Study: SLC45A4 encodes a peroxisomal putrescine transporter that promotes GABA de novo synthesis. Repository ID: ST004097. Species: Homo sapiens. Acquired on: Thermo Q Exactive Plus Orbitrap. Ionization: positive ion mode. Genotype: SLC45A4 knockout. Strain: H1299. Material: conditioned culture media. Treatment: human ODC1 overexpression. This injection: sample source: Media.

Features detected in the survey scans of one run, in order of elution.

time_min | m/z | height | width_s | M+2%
7.54 | 245.045 | 4.8e4 | 3 | -
7.54 | 306.940 | 4.8e4 | 12 | -
7.55 | 152.032 | 2.3e5 | 9 | -
7.55 | 359.092 | 1.9e5 | 9 | -
7.55 | 371.047 | 1.4e5 | 9 | -
7.55 | 354.113 | 1.1e5 | 7 | -
7.55 | 203.223 | 8.5e4 | 9 | -
7.55 | 253.045 | 7.8e4 | 25 | -
7.55 | 378.092 | 7.2e4 | 18 | -
7.55 | 284.999 | 5.9e4 | 16 | -
7.55 | 140.057 | 5.5e4 | 15 | -
7.55 | 230.175 | 4.7e4 | 4 | -
7.55 | 386.239 | 4.5e4 | 4 | -
7.55 | 349.065 | 7.5e4 | 11 | -
7.56 | 146.118 | 1.8e5 | 9 | -
7.56 | 252.095 | 7.6e4 | 10 | -
7.56 | 415.053 | 5.9e4 | 6 | -
7.56 | 213.160 | 4.6e4 | 9 | -
7.56 | 179.118 | 4.6e4 | 106 | -
7.56 | 496.304 | 4.5e4 | 2 | -
7.57 | 147.133 | 2.4e5 | 7 | -
7.57 | 130.097 | 9.7e4 | 14 | -
7.57 | 139.087 | 4.8e4 | 40 | -
7.57 | 85.048 | 2.9e5 | 13 | -
7.57 | 628.383 | 5.8e4 | 11 | -
7.57 | 650.396 | 5.6e4 | 67 | -
7.57 | 119.086 | 5.1e4 | 52 | -
7.58 | 129.066 | 6.6e4 | 17 | -
7.58 | 394.353 | 5.4e4 | 89 | -
7.59 | 149.083 | 1.0e5 | 14 | -
7.59 | 591.938 | 8.5e4 | 6 | -
7.59 | 185.165 | 5.9e4 | 150 | -
7.61 | 562.344 | 8.5e4 | 8 | -
7.61 | 438.379 | 5.6e4 | 172 | -
7.61 | 333.022 | 5.2e4 | 17 | -
7.61 | 182.139 | 4.8e4 | 112 | -
7.61 | 181.134 | 4.5e4 | 50 | -
7.62 | 147.134 | 1.6e5 | 3 | -
7.62 | 147.021 | 1.4e5 | 3 | -
7.63 | 574.912 | 6.3e4 | 6 | -
7.63 | 185.081 | 4.6e4 | 80 | -
7.64 | 278.132 | 4.5e4 | 44 | -
7.65 | 164.079 | 5.2e4 | 149 | -
7.66 | 350.327 | 4.9e4 | 137 | -
7.66 | 203.223 | 4.7e4 | 9 | -
7.66 | 628.383 | 4.7e4 | 17 | -
7.69 | 296.101 | 6.2e4 | 99 | -
7.71 | 101.060 | 4.8e4 | 84 | -
7.73 | 147.135 | 6.9e4 | 2 | -
7.73 | 225.149 | 5.1e4 | 10 | -
7.73 | 222.062 | 5.0e4 | 52 | -
7.81 | 168.077 | 4.5e4 | 27 | -
7.82 | 230.917 | 4.5e4 | 37 | -
7.83 | 169.002 | 4.9e4 | 39 | -
7.83 | 591.938 | 4.6e4 | 3 | -
7.84 | 116.035 | 8.4e4 | 23 | -
7.85 | 134.064 | 1.5e5 | 24 | -
7.85 | 194.998 | 8.6e4 | 46 | -
7.87 | 155.043 | 2.5e5 | 19 | -
7.87 | 210.930 | 4.6e4 | 25 | -
7.87 | 208.935 | 1.0e5 | 40 | -
7.87 | 200.968 | 6.9e4 | 37 | -
7.87 | 186.953 | 5.9e4 | 53 | -
7.88 | 264.144 | 5.0e4 | 95 | -
7.90 | 610.933 | 4.5e4 | 3 | -
7.92 | 87.056 | 2.4e5 | 28 | -
7.94 | 207.018 | 1.1e5 | 46 | -
7.94 | 591.938 | 7.6e4 | 4 | -
7.94 | 574.912 | 5.9e4 | 4 | -
7.95 | 276.950 | 7.4e4 | 25 | -
7.95 | 163.983 | 4.7e4 | 44 | -
7.98 | 258.110 | 2.7e5 | 8 | -
7.98 | 214.984 | 9.8e4 | 41 | -
7.99 | 280.092 | 5.2e4 | 7 | -
8.10 | 269.016 | 1.3e5 | 111 | -
8.12 | 182.123 | 1.3e5 | 11 | -
8.14 | 591.938 | 6.2e4 | 5 | -
8.15 | 242.079 | 2.1e5 | 125 | -
8.15 | 574.912 | 4.5e4 | 4 | -
8.21 | 160.062 | 4.7e4 | 89 | -
8.22 | 233.005 | 4.9e4 | 38 | -
8.24 | 182.978 | 2.3e5 | 135 | -
8.25 | 197.968 | 4.5e4 | 29 | -
8.27 | 205.147 | 4.5e4 | 20 | -
8.27 | 259.105 | 4.7e4 | 46 | -
8.29 | 496.304 | 4.8e4 | 19 | -
8.30 | 672.409 | 4.7e4 | 14 | -
8.32 | 564.360 | 6.3e4 | 79 | -
8.34 | 628.383 | 6.3e4 | 22 | -
8.35 | 584.357 | 8.0e4 | 17 | -
8.35 | 395.239 | 4.8e4 | 64 | -
8.36 | 169.170 | 4.5e4 | 47 | -
8.37 | 606.370 | 8.3e4 | 24 | -
8.37 | 518.318 | 8.0e4 | 30 | -
8.37 | 650.396 | 6.6e4 | 22 | -
8.37 | 540.331 | 5.7e4 | 45 | -
8.38 | 481.317 | 5.0e4 | 80 | -
8.39 | 177.038 | 7.7e4 | 44 | -
8.39 | 323.197 | 4.6e4 | 27 | -
8.40 | 110.072 | 9.8e4 | 171 | -
8.40 | 205.033 | 5.4e4 | 105 | -
8.43 | 275.110 | 5.3e4 | 98 | -
8.43 | 297.058 | 2.5e5 | 10 | -
8.43 | 319.040 | 9.8e4 | 9 | -
8.43 | 178.059 | 4.6e4 | 40 | -
8.45 | 232.047 | 4.7e4 | 67 | -
8.46 | 591.938 | 1.1e5 | 5 | -
8.46 | 574.912 | 5.7e4 | 7 | -
8.46 | 584.859 | 5.0e4 | 11 | -
8.46 | 610.932 | 4.7e4 | 3 | -
8.46 | 119.086 | 4.6e4 | 5 | -
8.47 | 309.218 | 5.2e4 | 392 | -
8.47 | 322.213 | 4.6e4 | 58 | -
8.48 | 158.137 | 2.1e5 | 164 | -
8.56 | 284.814 | 5.1e4 | 27 | -
8.59 | 119.086 | 4.7e4 | 20 | -
8.62 | 203.934 | 1.3e5 | 105 | -
8.64 | 178.881 | 5.0e4 | 87 | -
8.69 | 239.978 | 5.7e4 | 80 | -
8.70 | 163.907 | 5.2e4 | 95 | -
8.70 | 280.954 | 9.4e4 | 68 | -
8.71 | 184.046 | 4.6e4 | 54 | -
8.75 | 114.103 | 2.8e5 | 157 | -
8.76 | 248.170 | 6.0e4 | 74 | -
8.77 | 217.106 | 1.1e5 | 6 | -
8.77 | 291.950 | 1.1e5 | 6 | -
8.77 | 171.077 | 6.2e4 | 9 | -
8.77 | 111.017 | 5.6e4 | 76 | -
8.77 | 628.384 | 4.6e4 | 4 | -
8.77 | 361.060 | 5.0e4 | 4 | -
8.77 | 446.260 | 4.5e4 | 52 | -
8.78 | 313.932 | 1.2e5 | 7 | -
8.79 | 140.057 | 4.8e4 | 19 | -
8.79 | 153.077 | 4.5e4 | 16 | -
8.80 | 208.044 | 3.0e5 | 149 | -
8.80 | 214.006 | 1.3e5 | 7 | -
8.80 | 203.223 | 1.1e5 | 8 | -
8.80 | 225.073 | 6.8e4 | 88 | -
8.81 | 200.023 | 2.3e5 | 62 | -
8.81 | 219.110 | 1.7e5 | 67 | -
8.81 | 146.165 | 1.7e5 | 57 | -
8.81 | 252.171 | 5.7e4 | 59 | -
8.81 | 140.986 | 4.5e4 | 71 | -
8.84 | 591.938 | 5.9e4 | 6 | -
8.84 | 217.107 | 1.1e5 | 5 | -
8.84 | 166.052 | 4.6e4 | 59 | -
8.87 | 204.994 | 5.2e4 | 103 | -
8.88 | 167.049 | 6.5e4 | 66 | -
8.89 | 102.067 | 2.8e5 | 584 | -
8.89 | 217.107 | 1.0e5 | 4 | -
8.93 | 178.009 | 1.2e5 | 17 | -
8.99 | 265.177 | 1.5e5 | 81 | -
9.01 | 206.078 | 5.2e4 | 62 | -
9.02 | 116.090 | 5.5e4 | 135 | -
9.04 | 217.107 | 1.1e5 | 9 | -
9.04 | 159.970 | 4.8e4 | 82 | -
9.05 | 93.022 | 5.0e4 | 94 | -
9.07 | 355.012 | 4.9e4 | 5 | -
9.08 | 119.086 | 4.6e4 | 13 | -
9.13 | 128.954 | 2.9e5 | 93 | -
9.13 | 262.982 | 8.0e4 | 64 | -
9.13 | 186.996 | 7.3e4 | 43 | -
9.13 | 186.953 | 4.6e4 | 34 | -
9.16 | 222.005 | 1.5e5 | 70 | -
9.16 | 144.928 | 5.4e4 | 77 | -
9.16 | 180.979 | 4.6e4 | 54 | -
9.16 | 75.101 | 4.6e4 | 75 | -
9.17 | 241.050 | 2.0e5 | 62 | -
9.26 | 87.067 | 5.0e4 | 79 | -
9.27 | 227.992 | 4.6e4 | 29 | -
9.33 | 239.089 | 1.1e5 | 111 | -
9.33 | 184.889 | 1.0e5 | 43 | -
9.33 | 197.090 | 6.9e4 | 85 | -
9.34 | 200.968 | 4.9e4 | 41 | -
9.34 | 129.077 | 1.3e5 | 491 | -
9.36 | 244.227 | 4.6e4 | 5 | -
9.37 | 342.177 | 5.1e4 | 14 | -
9.37 | 404.250 | 4.9e4 | 34 | -
9.38 | 337.105 | 2.6e5 | 113 | -
9.39 | 199.999 | 9.5e4 | 17 | -
9.39 | 298.150 | 6.3e4 | 26 | -
9.39 | 133.097 | 7.4e4 | 137 | -
9.40 | 267.144 | 4.6e4 | 85 | -
9.41 | 257.100 | 3.1e5 | 78 | -
9.41 | 393.298 | 6.6e4 | 38 | -
9.41 | 366.140 | 6.2e4 | 96 | -
9.42 | 338.108 | 6.2e4 | 51 | -
9.42 | 399.178 | 5.8e4 | 51 | -
9.42 | 385.210 | 4.8e4 | 15 | -
9.42 | 108.056 | 7.6e4 | 120 | -
9.43 | 327.142 | 1.2e5 | 15 | -
9.43 | 226.034 | 6.7e4 | 41 | -
9.43 | 160.097 | 5.6e4 | 115 | -
9.43 | 123.085 | 4.9e4 | 38 | -
9.44 | 250.025 | 7.5e4 | 161 | -
9.44 | 284.134 | 4.9e4 | 15 | -
9.44 | 131.082 | 4.5e4 | 42 | -
9.45 | 189.074 | 1.8e5 | 57 | -
9.45 | 178.023 | 6.7e4 | 78 | -
9.45 | 271.079 | 5.4e4 | 12 | -
9.45 | 262.113 | 4.5e4 | 31 | -
9.45 | 111.056 | 2.5e5 | 192 | -
9.46 | 139.062 | 8.8e4 | 563 | -
9.46 | 245.063 | 4.9e4 | 25 | -
9.50 | 143.082 | 4.6e4 | 115 | -
9.51 | 130.050 | 2.9e5 | 28 | -
9.51 | 206.103 | 5.2e4 | 33 | -
9.51 | 153.077 | 4.7e4 | 48 | -
9.51 | 164.921 | 2.1e5 | 19 | -
9.51 | 203.068 | 2.1e5 | 84 | -
9.51 | 162.076 | 1.0e5 | 50 | -
9.51 | 284.870 | 6.7e4 | 25 | -
9.51 | 284.186 | 6.6e4 | 52 | -
9.51 | 194.154 | 6.6e4 | 211 | -
9.51 | 302.197 | 5.2e4 | 104 | -
9.51 | 99.045 | 5.0e4 | 154 | -
9.51 | 167.107 | 4.7e4 | 43 | -
9.51 | 199.046 | 4.6e4 | 5 | -
9.52 | 406.280 | 1.9e5 | 35 | -
9.52 | 125.071 | 1.7e5 | 724 | -
9.52 | 392.265 | 8.9e4 | 17 | -
9.52 | 206.067 | 8.3e4 | 202 | -
9.52 | 141.066 | 6.5e4 | 587 | -
9.52 | 249.073 | 1.2e5 | 24 | -
9.52 | 399.250 | 9.7e4 | 20 | -
9.52 | 194.147 | 6.3e4 | 538 | -
9.52 | 243.065 | 6.2e4 | 70 | -
9.52 | 181.134 | 5.0e4 | 111 | -
9.53 | 128.071 | 5.8e4 | 76 | -
9.54 | 138.030 | 7.0e4 | 47 | -
9.54 | 144.935 | 5.4e4 | 11 | -
9.54 | 183.052 | 1.5e5 | 43 | -
9.54 | 238.180 | 7.3e4 | 370 | -
9.54 | 276.196 | 7.2e4 | 9 | -
9.54 | 264.884 | 5.0e4 | 7 | -
9.54 | 185.165 | 4.9e4 | 89 | -
9.54 | 131.057 | 4.8e4 | 35 | -
9.54 | 183.077 | 4.8e4 | 49 | -
9.54 | 97.065 | 4.5e4 | 8 | -
9.54 | 197.128 | 4.5e4 | 47 | -
9.55 | 158.056 | 7.5e4 | 16 | -
9.55 | 153.103 | 5.0e4 | 269 | -
9.55 | 210.097 | 4.7e4 | 15 | -
9.56 | 297.218 | 1.4e5 | 93 | -
9.56 | 184.036 | 1.3e5 | 9 | -
9.56 | 133.028 | 8.0e4 | 5 | -
9.56 | 282.155 | 7.4e4 | 38 | -
9.56 | 210.113 | 5.5e4 | 92 | -
9.56 | 185.019 | 4.7e4 | 3 | -
9.57 | 183.965 | 3.1e5 | 12 | -
9.57 | 315.123 | 1.5e5 | 200 | -
9.57 | 252.977 | 1.3e5 | 5 | -
9.57 | 371.316 | 1.3e5 | 54 | -
9.57 | 382.837 | 1.0e5 | 8 | -
9.57 | 388.342 | 9.4e4 | 60 | -
9.57 | 432.860 | 9.0e4 | 5 | -
9.57 | 437.815 | 8.4e4 | 6 | -
9.57 | 277.974 | 8.4e4 | 10 | -
9.57 | 196.097 | 6.8e4 | 44 | -
9.57 | 220.118 | 5.8e4 | 118 | -
9.57 | 278.212 | 5.6e4 | 91 | -
9.57 | 167.118 | 5.6e4 | 536 | -
9.57 | 119.086 | 5.5e4 | 212 | -
9.57 | 302.269 | 5.0e4 | 20 | -
9.57 | 312.910 | 4.5e4 | 3 | -
9.57 | 137.983 | 2.1e5 | 6 | -
9.57 | 240.906 | 8.3e4 | 7 | -
9.57 | 442.770 | 5.8e4 | 4 | -
9.57 | 380.255 | 4.9e4 | 57 | -
9.58 | 278.862 | 9.5e4 | 9 | -
9.58 | 198.113 | 5.8e4 | 97 | -
9.58 | 117.103 | 2.2e5 | 239 | -
9.58 | 140.046 | 1.2e5 | 35 | -
9.58 | 237.159 | 9.3e4 | 11 | -
9.58 | 259.154 | 8.5e4 | 126 | -
9.58 | 240.108 | 7.3e4 | 17 | -
9.58 | 244.227 | 5.4e4 | 35 | -
9.58 | 157.050 | 5.4e4 | 220 | -
9.58 | 188.092 | 5.3e4 | 136 | -
9.58 | 256.264 | 5.2e4 | 33 | -
9.59 | 158.913 | 1.2e5 | 11 | -
9.60 | 419.316 | 8.1e4 | 38 | -
9.60 | 146.093 | 5.7e4 | 81 | -
9.60 | 185.081 | 4.8e4 | 20 | -
9.61 | 250.058 | 8.4e4 | 16 | -
9.61 | 442.148 | 6.4e4 | 8 | -
9.61 | 326.196 | 4.6e4 | 19 | -
9.61 | 200.128 | 1.7e5 | 631 | -
9.63 | 126.067 | 6.6e4 | 144 | -
9.63 | 203.092 | 5.0e4 | 37 | -
9.63 | 195.114 | 1.2e5 | 528 | -
9.63 | 85.040 | 5.4e4 | 122 | -
9.64 | 294.155 | 2.2e5 | 376 | -
9.64 | 226.144 | 7.8e4 | 102 | -
9.64 | 384.795 | 5.6e4 | 11 | -
9.64 | 198.185 | 5.1e4 | 132 | -
9.64 | 154.123 | 4.9e4 | 25 | -
9.64 | 276.119 | 1.1e5 | 7 | -
9.64 | 264.846 | 1.0e5 | 16 | -
9.64 | 344.158 | 8.7e4 | 210 | -
9.64 | 184.097 | 4.8e4 | 17 | -
9.64 | 112.076 | 4.8e4 | 15 | -
9.65 | 168.066 | 4.7e4 | 11 | -
9.66 | 164.092 | 4.7e4 | 51 | -
9.67 | 222.149 | 5.1e4 | 249 | -
9.68 | 252.189 | 6.0e4 | 521 | -
9.68 | 244.264 | 5.7e4 | 537 | -
9.69 | 222.062 | 9.1e4 | 58 | -
9.69 | 230.079 | 2.5e5 | 578 | -
9.69 | 438.380 | 4.5e4 | 6 | -
9.70 | 201.037 | 5.3e4 | 13 | -
9.70 | 399.178 | 4.9e4 | 33 | -
9.71 | 151.087 | 4.7e4 | 44 | -
9.72 | 271.079 | 4.9e4 | 64 | -
9.73 | 179.118 | 5.4e4 | 105 | -
9.73 | 254.980 | 4.5e4 | 9 | -
9.73 | 203.151 | 7.5e4 | 18 | -
9.74 | 240.131 | 5.1e4 | 54 | -
9.74 | 155.076 | 4.5e4 | 103 | -
9.74 | 385.210 | 4.5e4 | 5 | -
9.75 | 213.160 | 4.9e4 | 193 | -
9.76 | 206.139 | 1.2e5 | 588 | -
9.76 | 274.960 | 5.1e4 | 16 | -
9.77 | 182.068 | 1.4e5 | 565 | -
9.77 | 117.066 | 5.6e4 | 241 | -
9.78 | 178.073 | 4.7e4 | 74 | -
9.82 | 337.105 | 2.4e5 | 340 | -
9.83 | 203.934 | 1.1e5 | 213 | -
9.84 | 232.023 | 6.4e4 | 231 | -
9.85 | 384.208 | 2.7e5 | 190 | -
9.85 | 338.108 | 5.5e4 | 73 | -
9.88 | 227.176 | 4.7e4 | 84 | -
9.89 | 192.138 | 4.5e4 | 6 | -
9.91 | 261.110 | 2.8e5 | 347 | -
9.91 | 239.089 | 9.9e4 | 459 | -
9.91 | 365.136 | 2.6e5 | 339 | -
9.92 | 233.079 | 1.1e5 | 348 | -
9.92 | 385.091 | 9.0e4 | 204 | -
9.93 | 264.061 | 8.9e4 | 75 | -
9.98 | 366.140 | 6.4e4 | 208 | -
10.01 | 299.110 | 1.5e5 | 340 | -
10.01 | 370.244 | 4.5e4 | 9 | -
10.06 | 249.050 | 1.5e5 | 194 | -
10.06 | 284.996 | 4.5e4 | 16 | -
10.06 | 243.027 | 5.0e4 | 26 | -
10.12 | 263.013 | 1.6e5 | 29 | -
10.12 | 253.045 | 4.7e4 | 66 | -
10.18 | 195.155 | 8.8e4 | 22 | -
10.21 | 107.967 | 6.3e4 | 213 | -
10.26 | 247.034 | 9.1e4 | 101 | -
10.28 | 370.244 | 4.5e4 | 31 | -
10.34 | 186.953 | 5.7e4 | 55 | -
10.35 | 200.968 | 5.9e4 | 76 | -
10.38 | 584.357 | 4.6e4 | 5 | -
10.39 | 269.016 | 1.3e5 | 72 | -
10.43 | 254.005 | 1.6e5 | 67 | -
10.43 | 230.989 | 1.1e5 | 70 | -
10.44 | 280.954 | 5.5e4 | 61 | -
10.44 | 224.165 | 4.7e4 | 12 | -
10.46 | 287.100 | 5.5e4 | 102 | -
10.56 | 296.101 | 5.5e4 | 207 | -
10.58 | 182.978 | 1.9e5 | 345 | -
10.61 | 156.949 | 6.2e4 | 91 | -
10.69 | 166.098 | 6.0e4 | 488 | -
10.69 | 174.149 | 5.3e4 | 221 | -
10.71 | 540.331 | 4.6e4 | 17 | -
10.71 | 628.383 | 5.5e4 | 18 | -
10.71 | 404.250 | 4.8e4 | 40 | -
10.72 | 401.207 | 1.4e5 | 185 | -
10.73 | 399.178 | 6.7e4 | 94 | -
10.75 | 240.131 | 4.7e4 | 12 | -
10.79 | 301.089 | 5.2e4 | 10 | -
10.79 | 133.099 | 1.4e5 | 5 | -
10.81 | 244.094 | 1.8e5 | 361 | -
10.81 | 372.260 | 4.6e4 | 100 | -
10.82 | 303.046 | 2.3e5 | 23 | -
10.82 | 343.039 | 1.0e5 | 23 | -
10.82 | 335.182 | 7.4e4 | 200 | -
10.82 | 442.964 | 4.6e4 | 8 | -
10.83 | 197.101 | 1.1e5 | 29 | -
10.83 | 259.116 | 5.9e4 | 74 | -
10.84 | 225.103 | 2.1e5 | 28 | -
10.84 | 564.360 | 5.0e4 | 75 | -
10.84 | 370.244 | 4.7e4 | 12 | -
10.85 | 361.271 | 6.3e4 | 21 | -
10.85 | 438.379 | 4.8e4 | 97 | -
10.85 | 131.101 | 5.2e4 | 26 | -
10.85 | 650.396 | 4.9e4 | 32 | -
10.87 | 133.099 | 1.8e5 | 7 | -
10.87 | 150.125 | 1.5e5 | 36 | -
10.87 | 395.239 | 4.7e4 | 18 | -
10.88 | 134.111 | 2.2e5 | 36 | -
10.88 | 164.113 | 8.7e4 | 26 | -
10.88 | 503.330 | 5.1e4 | 19 | -
10.88 | 115.123 | 5.1e4 | 86 | -
10.89 | 264.144 | 4.6e4 | 75 | -
10.89 | 179.124 | 1.7e5 | 33 | -
10.89 | 177.108 | 5.7e4 | 25 | -
10.90 | 129.114 | 6.9e4 | 33 | -
10.91 | 183.144 | 1.3e5 | 26 | -
